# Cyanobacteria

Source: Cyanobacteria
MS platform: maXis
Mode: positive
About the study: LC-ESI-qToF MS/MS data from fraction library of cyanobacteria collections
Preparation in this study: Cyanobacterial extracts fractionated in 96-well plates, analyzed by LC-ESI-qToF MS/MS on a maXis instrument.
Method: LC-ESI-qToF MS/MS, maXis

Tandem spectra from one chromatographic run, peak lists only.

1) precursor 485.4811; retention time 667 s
mz,intensity
441.2971,100
483.3419,80
442.3019,77
206.0418,64
443.3073,41
482.4228,27
229.1098,21
419.4099,18
261.2099,17
427.3630,17
209.0646,16
317.2343,16
149.0574,16
214.8220,16
419.3800,16
407.3872,15
105.0671,14
229.1303,14
219.1346,14
481.5382,14
195.0954,14
171.0076,13
221.1190,13
483.5610,13
390.2766,13
483.4114,13
255.3119,12
285.9061,12

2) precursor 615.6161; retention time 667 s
mz,intensity
613.4435,100
517.3535,96
361.2390,54
601.4328,44
599.4255,32
311.2610,32
562.3655,31
518.3463,30
516.3420,26
141.0196,23
465.3539,22
211.0532,22
525.3781,22
600.4266,22
111.0416,21
379.2457,21
263.1629,20
611.9340,20
405.2787,20
571.3923,20
503.2083,19
241.8695,19
259.2065,19
328.9431,19
195.1010,19
316.2035,19
437.2807,18
285.1225,18

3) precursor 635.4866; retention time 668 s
mz,intensity
635.4797,100
561.4262,45
562.4302,22
564.4459,16
633.5988,11
563.4357,11
431.0169,9
227.0061,7
461.3486,6
460.3360,6
363.0113,5
535.4033,5
632.6152,5
231.1970,4
433.3065,4
590.4346,4
533.3769,4
608.4437,4
435.3572,4
566.4690,4
403.3237,4
607.4521,4
155.0654,4
313.3453,3
565.4460,3
608.4760,3
547.3973,3
448.3236,3

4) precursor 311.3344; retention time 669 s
mz,intensity
311.3303,100
205.2084,10
288.0035,9
308.9752,8
265.3313,8
244.0113,7
163.1889,7
227.1280,7
140.0200,7
309.2759,7
149.1696,6
250.2441,6
309.2055,5

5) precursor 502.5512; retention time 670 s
mz,intensity
184.9739,100
500.7352,68
499.5786,64
488.5078,63
288.7442,52
227.0587,51
497.0545,48
159.0339,46
465.5387,45
321.0048,43
463.5564,43
175.2278,42
324.9721,42
365.4420,42
481.0082,42
249.3034,41
165.1546,39
245.1497,39
156.1375,38
229.0615,38
275.2326,38
419.5048,38
499.5298,38
378.4610,37
239.2385,36
252.9978,35
459.5361,35
375.1338,34

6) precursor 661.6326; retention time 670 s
mz,intensity
659.7516,100
593.7186,74
563.6465,70
658.5963,59
409.4518,56
533.6221,53
383.4015,52
507.5987,52
277.2734,50
573.6840,43
379.4143,43
301.3479,42
658.8718,40
235.2352,38
337.3460,38
658.7734,36
564.6422,34
559.7038,33
573.6364,33
295.2928,31
308.2189,31
211.2707,31
488.5694,30
105.9027,30
107.1396,30
547.6442,29
345.3282,29
356.3692,29

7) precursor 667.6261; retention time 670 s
mz,intensity
664.7764,100
665.7806,99
603.7222,37
663.7687,37
621.6934,34
566.5323,33
461.4983,31
651.7684,31
279.2787,30
622.7014,29
542.6500,29
211.2446,26
314.3197,25
649.7497,25
153.1568,23
193.1711,22
295.0774,22
431.1292,22
133.1238,22
307.3248,22
323.2661,22
489.7538,22
146.1651,21
505.5680,21
649.7152,21
385.4760,21
601.7131,21
177.2071,20

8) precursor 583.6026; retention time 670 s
mz,intensity
581.7098,100
540.5767,85
498.5056,57
539.5688,57
359.3870,52
341.3664,44
513.7431,41
578.8187,41
159.0314,39
160.1908,39
285.2805,39
311.3268,37
267.2883,36
543.0461,36
327.1758,35
541.5718,35
217.1562,35
495.8569,35
482.5901,33
363.1925,32
390.4717,32
538.6524,32
325.3634,31
367.4389,31
174.1122,30
177.1674,30
223.2267,30
307.2341,30

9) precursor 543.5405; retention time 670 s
mz,intensity
540.6833,100
541.6774,73
541.6362,61
540.6204,57
541.5773,52
279.3204,41
541.6499,40
477.5652,37
305.2845,35
184.7809,32
522.5675,31
369.9197,30
164.1558,29
203.1979,29
108.1268,28
503.5378,28
185.1989,28
514.8040,27
137.1156,27
182.1921,27
229.1940,26
410.4612,26
540.5654,26
264.1690,26
306.3170,26
317.3538,26
337.0755,26
482.5726,26

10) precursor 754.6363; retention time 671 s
mz,intensity
619.7396,100
476.4348,79
712.7099,70
711.7039,64
752.8794,61
751.8677,54
694.7411,51
620.7443,40
709.7144,40
750.8812,40
418.3960,39
227.0574,38
184.1373,37
531.6046,35
478.4309,33
416.3876,32
751.8015,32
696.7277,32
685.7490,31
687.7565,30
297.2801,30
618.7493,29
617.7236,29
603.7245,28
615.7477,27
754.6436,26
379.3520,26
710.6958,26

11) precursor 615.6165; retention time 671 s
mz,intensity
531.6084,100
613.7269,43
601.7198,41
490.5844,36
379.4167,29
517.5844,24
211.1507,17
602.7272,15
526.6354,13
600.7106,13
398.4079,12
139.0994,12
337.3504,12
532.6139,11
449.5236,11
475.5569,11
530.5875,10
375.3456,10
421.4868,10
465.5302,10
567.6755,10
405.4297,9
516.7477,9
335.3713,9
612.6877,9
519.6036,9
491.5475,9
138.0939,8

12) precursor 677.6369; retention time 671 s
mz,intensity
675.7889,100
674.7106,29
547.6502,16
675.7176,14
518.6308,14
589.6808,14
211.1528,9
549.6520,9
345.3549,8
674.7687,8
550.6385,7
657.7670,7
363.3794,6
137.1621,6
507.5933,6
607.7355,6
674.8054,6
419.3821,6
673.7141,6
69.9585,6
674.8696,6
373.4035,6
559.6537,6
675.6260,6
423.4361,5
659.7889,5
631.7708,5
187.0963,5

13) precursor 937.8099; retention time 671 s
mz,intensity
919.9804,100
920.9813,89
625.5517,43
859.9319,36
669.7717,25
626.5537,23
227.0546,22
935.9785,22
869.9648,21
565.5062,21
935.0752,20
921.9800,19
905.9660,19
547.5107,18
860.9429,17
649.5835,16
922.9872,16
357.3768,15
442.5024,15
522.8387,15
861.9448,15
888.9414,15
549.4604,15
936.0779,15
404.3972,15
493.4036,15
520.4199,15
920.0720,15

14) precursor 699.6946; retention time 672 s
mz,intensity
615.7043,100
571.6937,37
431.1088,30
616.7131,27
696.7975,26
373.4371,23
227.0525,21
697.8159,20
632.8023,16
697.6630,16
159.0381,15
594.5546,14
617.7194,14
109.1123,12
657.7634,12
696.8477,12
696.6590,12
589.6111,12
631.7495,12
145.1487,12
188.0943,12
204.2406,12
295.3371,12
237.2195,11
245.2991,11
364.3921,11
696.8861,11
572.6974,11

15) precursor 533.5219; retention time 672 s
mz,intensity
279.3143,100
531.6026,74
286.3104,73
531.6548,68
262.3013,62
530.6705,61
318.9422,53
187.2298,50
151.1528,48
223.2087,46
207.2073,44
489.0663,43
472.0152,41
469.9688,40
219.2307,39
257.9040,39
307.3594,39
320.3720,39
353.4062,39
400.6986,38
280.3248,37
327.3772,37
531.4808,37
289.9258,36
373.4504,36
159.0388,35
190.0295,35
253.2985,35

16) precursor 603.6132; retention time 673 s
mz,intensity
601.7375,100
600.7307,16
586.7413,7
159.0415,7
601.6629,7
301.3181,6
365.4450,6
533.6959,6
535.7385,6
207.1655,5
274.8883,4
435.4222,4
535.6478,4
321.3894,4
585.6912,4
601.3498,4
147.1390,4
225.2403,4
441.5073,4
165.1651,4
193.1691,4
374.4638,4
568.4668,4
203.2329,4
347.4180,4
491.4586,4
561.5592,4
201.2200,4

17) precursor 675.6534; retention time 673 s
mz,intensity
672.7313,100
673.7377,81
673.7999,53
547.6626,31
658.8008,22
672.8143,20
211.1618,19
407.4795,18
507.6096,18
345.3710,17
419.4470,16
657.7967,15
463.4469,14
603.7266,13
548.6703,13
563.6583,12
300.3563,12
673.6267,12
164.1918,12
149.1307,12
629.7049,12
589.6903,11
291.2964,10
363.3965,10
421.5043,10
533.6612,10
515.6142,10
607.6184,10

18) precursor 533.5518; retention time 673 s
mz,intensity
227.0608,100
530.6724,85
531.6719,74
279.3331,67
262.3068,62
305.3648,54
149.1672,53
321.3466,52
301.3646,51
369.8207,51
183.1479,50
270.0937,50
520.4372,49
182.0637,47
125.1142,46
145.1727,46
182.1712,46
303.3724,43
315.3472,43
337.2300,43
208.2041,42
476.5197,41
264.2559,40
307.9494,40
516.4980,40
520.1738,40
163.1958,39
235.2508,39

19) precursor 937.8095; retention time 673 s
mz,intensity
625.5765,100
859.9622,97
920.0074,94
227.0646,86
921.0168,49
936.0680,43
626.5729,41
363.0996,38
601.7438,38
602.5841,38
922.0392,38
538.4852,36
595.6597,36
626.6136,36
522.5330,33
520.4899,32
485.2510,31
579.4077,31
629.7422,31
473.5215,30
756.7738,30
594.4845,30
431.4475,29
451.3893,29
565.5389,29
859.3279,29
873.9090,29
935.0728,29

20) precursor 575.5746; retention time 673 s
mz,intensity
573.6927,100
559.7064,8
347.3860,5
228.1508,5
561.7367,5
286.3201,5
441.5168,4
514.8072,4
287.3093,4
380.3152,4
443.0785,4
154.1241,4
160.2011,4
346.3672,4
248.2910,4
513.6245,4
317.3549,4
333.4023,4
350.4217,4
573.4426,4
313.3318,3
141.1567,3
319.3301,3
381.4459,3
441.4416,3
123.0982,3
159.0390,3
249.3084,3

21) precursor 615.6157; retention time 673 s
mz,intensity
531.6255,100
601.7403,43
613.7516,34
379.4327,33
489.5968,20
479.5710,19
138.0958,19
303.3055,18
602.7484,14
366.4186,13
223.2371,12
393.4574,12
532.6267,12
517.6052,12
612.7446,11
307.3715,10
141.0829,10
522.6093,10
335.3769,10
339.3517,10
518.6019,9
530.6171,9
351.4222,9
391.4379,9
331.3480,8
612.2231,8
211.1616,8
341.3812,8

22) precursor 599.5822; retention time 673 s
mz,intensity
597.7518,100
373.4178,74
227.0641,50
267.3198,37
342.3813,28
431.1415,28
596.5298,26
222.2476,24
315.3450,24
596.7248,24
225.2642,23
371.2923,22
137.9021,22
318.3132,22
347.3809,22
187.2033,21
107.1019,21
145.1734,21
230.0251,21
201.2455,20
341.3444,20
261.2805,19
596.6669,19
164.1561,19
559.2486,19
127.1353,19
207.1942,19
235.2843,19

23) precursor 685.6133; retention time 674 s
mz,intensity
619.7688,100
641.7621,43
620.7693,31
617.7917,28
682.8135,27
307.3781,24
615.7672,23
531.6199,22
683.8180,20
377.4170,19
379.4367,18
391.4331,18
617.7513,18
283.2621,18
289.3220,15
449.5248,15
347.3835,15
446.3244,15
545.0386,15
621.7719,15
407.4917,15
517.6161,15
347.3550,15
507.5381,15
612.0941,15
301.3610,14
211.1620,14
571.5959,14

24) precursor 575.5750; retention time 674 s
mz,intensity
573.6980,100
441.5147,16
249.3065,15
572.7537,13
346.3873,13
286.3237,13
572.6750,13
227.0644,12
442.3964,11
505.3528,11
572.8103,10
147.1865,10
319.3489,10
205.2039,9
248.2090,9
533.6420,9
225.2727,9
228.1624,9
181.1830,9
573.8198,8
315.3578,8
332.7846,8
276.3423,8
185.2249,8
201.2194,8
227.2011,8
532.6261,8
145.1719,8

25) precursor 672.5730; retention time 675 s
mz,intensity
669.7996,100
670.8081,82
670.8748,69
653.5809,29
583.6853,20
346.3762,20
560.6744,19
670.3142,17
329.3398,15
419.4546,15
593.5245,15
447.4944,15
460.4509,15
464.1254,15
514.5374,14
604.7644,14
363.3943,14
407.4820,14
373.4246,13
622.8140,13
125.0287,13
152.9787,13
345.3810,13
358.3945,13
361.3947,13
396.4120,13
431.4894,13
461.3931,13

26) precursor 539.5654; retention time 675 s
mz,intensity
441.5179,100
537.7484,59
537.6779,51
471.5775,46
536.6611,32
185.1328,29
537.8449,26
177.2122,24
536.7447,24
328.8775,22
505.0574,22
203.2096,22
436.3622,21
148.1494,20
235.2533,20
245.2477,20
472.5784,20
536.8923,20
190.9706,20
427.0635,20
500.7091,20
133.1388,19
385.3443,19
387.2381,19
473.2278,19
172.9579,18
346.4243,18
315.3754,18

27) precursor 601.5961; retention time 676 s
mz,intensity
599.7283,100
517.6531,32
363.1057,29
598.7695,24
365.4472,18
587.7591,16
557.7030,15
373.4159,14
499.5733,14
261.3095,13
468.5628,13
115.1140,12
272.3265,11
530.6302,11
586.7394,11
306.3273,11
451.3738,11
490.2033,11
585.7491,11
501.5700,10
571.7253,10
181.1136,10
297.3280,10
599.4631,10
159.0435,10
192.2043,10
277.3464,10
503.6630,10

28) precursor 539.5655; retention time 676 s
mz,intensity
537.7532,100
441.5192,67
537.6829,50
442.5190,45
536.7485,38
353.4373,31
536.6518,28
114.1548,25
234.2471,22
406.3719,22
537.8799,22
215.1172,22
217.2658,21
406.0469,20
369.4579,19
181.1726,19
305.9372,19
145.1697,18
521.4479,18
241.2365,18
235.2568,17
475.5397,17
478.7708,17
484.5030,17
537.8400,16
274.2353,16
279.3326,16
441.4261,16

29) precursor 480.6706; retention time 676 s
mz,intensity
441.5185,100
442.5210,21
478.6837,13
204.1627,13
443.5277,10
51.8983,9
224.2642,9
340.2094,9
206.0921,8
412.0866,8
151.1696,7
191.1707,7
213.9916,7
249.2706,7
244.2327,6
315.3123,6
175.0222,6
135.1774,6
155.1262,6
143.1094,6
145.0594,6
301.3684,6

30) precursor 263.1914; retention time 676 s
mz,intensity
261.2600,100
131.1503,25
147.1843,24
261.3063,20
197.9740,19
135.0062,18
163.0275,18

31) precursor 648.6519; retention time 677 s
mz,intensity
645.7916,100
646.7957,67
335.3870,10
334.3751,8
389.4276,8
371.3084,7
354.2874,6
333.3719,6
588.7175,5
261.2355,5
353.2926,5
491.5750,5
223.2398,5
527.6691,5
543.6381,5
644.7752,5
520.6163,5
618.7075,5
645.4409,4
612.7798,4
235.2433,4
602.7113,4
159.1953,4
619.7209,4
390.4224,4
585.0930,4
397.4352,4
558.7096,4

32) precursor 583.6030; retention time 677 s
mz,intensity
581.5939,100
581.6443,35
465.4534,26
581.7141,24
421.4410,21
451.4306,19
549.5516,18
553.5379,18
580.9243,18
550.5657,17
503.4870,16
552.5483,15
313.3757,14
278.3367,13
117.1133,13
448.4012,13
355.3909,12
453.2750,12
523.6271,12
200.2035,12
329.3956,12
425.5190,11
570.4188,11
204.1466,11
326.3351,11
481.4970,11
205.1462,11
208.2028,11

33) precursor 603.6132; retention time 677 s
mz,intensity
601.7359,100
600.7598,13
600.7422,13
557.6910,12
600.7277,10
262.2775,9
537.7451,9
561.5681,9
112.1051,7
365.4369,7
163.1542,7
322.3661,7
133.1664,6
315.3560,6
333.3348,6
182.1674,6
375.2440,6
533.5088,6
286.3163,6
161.1995,6
309.3500,5
559.6584,5
593.0935,5
351.3376,5
207.1987,5
317.3211,5
351.4164,5
531.6985,5

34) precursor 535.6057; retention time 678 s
mz,intensity
533.6375,100
533.6743,61
453.9979,26
534.0944,20
432.5290,17
532.6125,17
318.9474,15
390.7102,14
500.8743,13
163.1643,12
327.3213,12
153.1263,12
533.4168,12
121.1548,12
253.2991,12
490.0515,12
519.5987,12
273.1697,11
472.0201,11
482.3493,11
93.8887,11
135.1425,11
532.6515,11
533.1134,11
205.1861,11
395.4308,11
262.3065,11
504.5390,11

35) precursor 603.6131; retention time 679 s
mz,intensity
601.7341,100
600.7197,12
585.7322,5
537.7413,5
600.7753,4
536.7483,4
586.7367,3
325.3732,3
477.5836,3
601.6212,3
557.6856,3
535.7288,3
561.5530,2
601.1647,2
600.8730,2
333.4108,2
533.6262,2
291.3345,2
589.7740,2
291.2943,2
227.0592,2
538.7491,2
558.6900,2
516.6675,2
600.5778,2
203.1690,2
533.5128,2
583.7319,2

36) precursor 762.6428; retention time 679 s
mz,intensity
460.4365,100
759.8813,98
227.0605,72
629.7477,63
418.4233,54
462.4452,54
478.4596,51
328.4023,49
146.1905,47
745.2297,47
235.1850,46
585.6403,46
747.8351,46
760.9302,46
759.9899,43
739.8266,42
309.3185,41
396.4444,41
489.5042,41
520.0883,41
693.7929,41
387.4074,40
432.4506,40
695.7028,40
492.5944,38
166.0837,37
403.4596,37
136.1440,36

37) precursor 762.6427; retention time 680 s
mz,intensity
627.7632,100
759.9031,100
758.8901,92
759.8427,91
461.5127,87
760.8511,76
227.0587,67
627.6300,66
419.4855,65
695.8196,64
418.4118,63
716.7841,60
760.9090,59
743.8594,58
758.9340,57
760.7799,55
432.4319,55
478.4727,50
492.5844,49
533.8658,49
559.6721,49
642.7779,49
165.0985,48
761.0836,48
541.7976,46
647.8351,45
209.1777,45
591.7545,45

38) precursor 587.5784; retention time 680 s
mz,intensity
585.7572,100
585.6951,52
584.7458,34
585.5703,28
286.3113,11
276.2961,9
275.2935,9
417.4940,9
555.1458,9
151.1211,9
355.4266,8
529.6850,8
308.2707,8
407.3504,8
331.2427,8
445.2810,8
527.2762,8
205.2215,8
583.8052,7
293.2805,7
319.3830,7
192.8730,7
241.2237,7
545.7994,7
177.1783,7
251.2452,7
264.2946,7
544.8132,7

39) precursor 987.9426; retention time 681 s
mz,intensity
441.5118,100
569.6581,55
442.5157,32
570.6635,16
457.4762,11
986.1702,10
363.0981,9
438.7227,8
985.2095,7
655.6110,6
575.7188,6
517.5977,5
230.8409,5
942.9907,5
344.3041,5
478.1157,5
135.1456,5
189.1038,5
406.0576,5
732.1621,5
216.2430,5
227.0562,5
609.6562,5
712.5968,5
577.5303,5
471.4787,5
570.5949,5
413.2662,4

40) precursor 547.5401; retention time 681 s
mz,intensity
305.2858,100
193.1057,45
545.6819,28
323.3032,20
544.6843,15
306.2912,14
275.3372,9
305.2128,8
307.2878,8
403.4302,7
208.2384,7
296.1376,7
226.9854,6
411.0432,6
173.2205,6
436.4861,6
286.3224,6
295.3125,6
194.0471,6
194.1080,6
303.2994,6
205.9494,5
276.3291,5
171.1685,5
321.3428,5
210.0378,5
291.0006,5
293.3555,5

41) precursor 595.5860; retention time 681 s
mz,intensity
593.7244,100
339.3566,95
593.7393,46
592.7460,43
499.5443,42
457.0678,40
255.2395,34
371.3918,32
394.1078,31
431.1413,31
151.1798,31
495.8062,31
159.0403,28
337.3507,28
305.2916,28
355.3628,27
321.0182,26
464.7635,26
491.5567,26
58.9290,25
192.1548,25
289.3492,25
304.3370,25
220.2486,24
227.0572,24
310.2908,24
310.3329,24
334.7957,24

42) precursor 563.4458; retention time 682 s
mz,intensity
563.4398,100
159.0024,13
561.5485,13
435.3574,12
561.5802,9
363.0130,9
227.0074,8
535.3992,7
463.3207,5
475.3134,5
535.4286,5
547.5734,4
462.3524,4
433.3065,4
545.5911,4
335.3347,4
560.5643,4
460.3378,4
560.5145,4
536.4346,4
197.1783,4
285.3078,3
534.3965,3
159.1226,3
447.3676,3
560.7001,3
424.4395,3
461.3389,3

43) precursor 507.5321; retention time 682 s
mz,intensity
333.3917,100
441.4023,91
378.3941,60
505.5104,52
256.3230,44
377.3951,43
505.4706,42
505.5927,40
504.5332,38
334.3936,37
391.4149,34
477.5036,34
353.4281,34
504.9347,33
291.3323,32
484.9071,32
504.4928,32
451.8992,30
443.4140,30
305.3077,29
167.1047,28
227.1423,28
429.4904,28
280.2653,27
417.4680,27
445.3688,26
469.4719,26
473.4529,26

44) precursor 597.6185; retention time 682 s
mz,intensity
597.6144,100
595.5752,31
339.2710,28
595.6578,15
315.2681,15
146.1525,13
373.3414,12
291.2593,12
287.2307,11
221.2114,10
561.6182,10
193.1378,10
340.2799,9
595.4878,9
367.3146,9
363.0153,9
195.1486,9
353.3678,9
267.1982,9
317.2819,9
229.1658,8
443.2201,8
545.6133,8
529.5800,8
567.0453,8
252.1999,7
286.2453,7
262.2946,7

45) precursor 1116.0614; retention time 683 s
mz,intensity
569.5189,100
570.5226,26
571.5293,15
1116.0448,13
564.4394,8
565.4236,7
567.0247,7
573.5402,7
457.3687,6
367.2797,6
603.5932,5
509.1490,5
570.4434,5
548.4300,5
566.4151,5
604.6109,5
1088.7491,5
565.5687,5
566.5952,4
227.0003,4
769.5189,4
345.2279,4
285.2123,4
663.6333,4
581.9260,4
661.5940,4
374.3633,4
1112.9543,4

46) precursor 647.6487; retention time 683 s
mz,intensity
645.4659,100
335.2185,29
644.4553,27
333.2026,17
391.2373,15
313.2682,11
645.3177,10
233.1891,9
334.1999,8
578.4337,8
477.3476,7
517.3533,7
507.3584,7
643.4583,7
336.2182,7
519.3596,7
468.3872,7
547.4009,7
627.4675,6
192.0882,6
602.4265,6
392.2475,6
420.2708,6
389.2225,6
608.4805,6
339.2422,6
207.0524,5
314.2759,5

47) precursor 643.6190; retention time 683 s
mz,intensity
641.4748,100
335.2172,39
640.4496,29
625.4432,27
333.1983,24
331.1891,23
313.2657,23
419.2676,20
517.3508,20
235.1249,17
385.2309,16
389.2297,16
640.5494,16
315.1924,15
407.2773,15
517.3918,14
626.4460,14
527.4086,13
596.4752,13
597.4054,13
387.2108,13
516.3734,13
627.4632,13
374.3069,13
519.3724,13
603.4244,13
239.2458,12
641.3180,12

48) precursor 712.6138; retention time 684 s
mz,intensity
647.4839,100
649.4742,53
643.4444,52
646.4723,51
375.2499,49
226.9504,40
439.2495,40
539.3480,36
645.4648,36
462.2263,35
648.4910,34
667.4478,33
710.5256,30
148.0726,30
709.4811,29
664.4462,29
187.0325,28
516.3846,28
135.1163,27
585.3666,27
249.1161,27
589.4041,26
697.4818,26
139.1085,25
458.2511,25
603.5002,25
399.3092,25
529.4100,25

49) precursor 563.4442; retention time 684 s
mz,intensity
561.4078,100
158.9623,52
560.4310,48
447.2242,42
362.9245,34
535.3007,32
436.2487,28
226.9521,26
561.2854,26
430.9133,26
448.2158,23
435.2558,22
536.2790,21
507.2738,20
466.5454,20
237.0895,19
263.2180,19
325.3255,19
419.2187,19
255.9708,19
182.2349,18
231.1784,18
338.1799,18
193.1406,18
347.3068,17
117.0673,17
210.1194,17
246.1196,17

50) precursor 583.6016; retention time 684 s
mz,intensity
580.4437,100
581.3148,98
275.1758,89
359.2097,75
158.9660,70
581.4168,66
274.2126,55
311.2683,51
177.0915,50
269.2290,50
353.2519,49
421.2424,49
286.1487,48
321.1746,48
580.6301,47
581.5349,47
340.3024,46
547.4295,45
327.2634,44
329.2467,44
226.9468,43
235.1322,43
257.1808,43
399.3053,43
521.5762,43
179.1448,42
313.2938,42
341.2075,42

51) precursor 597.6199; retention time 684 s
mz,intensity
291.1887,100
226.9503,63
595.4365,63
594.4325,47
341.2113,45
231.1104,43
311.2613,42
362.9253,41
538.2900,38
340.1849,33
95.0462,32
112.0486,30
250.1893,30
528.4396,30
426.0436,28
498.2876,28
573.4470,28
316.2003,28
321.2245,27
186.1896,26
189.0467,26
265.1169,25
427.3058,25
125.0884,24
251.1031,24
351.7310,24
461.1615,24
566.6706,24
